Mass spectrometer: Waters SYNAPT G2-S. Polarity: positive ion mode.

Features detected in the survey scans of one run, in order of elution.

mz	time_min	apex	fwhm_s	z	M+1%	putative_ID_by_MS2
284.017	1.18	8.6e3	13	-	-
204.133	1.18	7.1e3	16	-	-
214.033	1.18	6.6e3	20	1	14
196.022	1.18	5.3e3	23	-	-
305.999	1.18	4.1e3	13	-	-
204.061	1.18	4.0e3	16	-	-
150.969	1.18	3.6e3	16	-	-
303.068	1.18	3.6e3	16	-	-
247.126	1.24	1.8e4	16	1	11
367.060	1.24	5.9e3	21	1	18
230.100	1.24	4.9e3	20	-	-
256.090	1.24	3.6e3	13	-	-
251.980	1.24	3.2e3	20	-	-
300.105	1.32	1.6e5	13	1	12
241.153	1.32	4.4e4	32	1	15
170.091	1.32	4.0e4	16	1	8
136.061	1.32	9.0e3	16	-	-
268.102	1.32	8.2e3	13	1	30
245.158	1.32	5.6e3	16	-	-
100.075	1.32	5.5e3	16	-	-
270.093	1.32	3.6e3	36	-	-
200.054	1.32	3.5e3	20	-	-
326.084	1.38	3.4e4	16	1	15	C14H16NO8+
136.038	1.38	2.5e4	16	-	-
182.043	1.38	2.1e4	20	-	-
222.035	1.38	1.8e4	20	1	9
154.049	1.38	1.1e4	16	-	-
150.054	1.38	7.0e3	16	-	-	C8H8NO2+
283.042	1.38	5.0e3	45	1	16
348.065	1.38	4.1e3	16	-	-
153.065	1.46	1.4e5	15	1	7
174.122	1.46	6.2e4	20	1	8
173.077	1.46	2.9e4	15	-	-
144.064	1.46	1.9e4	12	-	-
181.048	1.46	6.5e3	12	-	-
330.056	1.46	6.4e3	15	-	-
149.022	1.46	3.3e3	16	-	-
182.066	1.51	3.7e4	16	-	-
182.077	1.51	2.4e4	16	1	10
142.085	1.51	1.7e4	16	1	9
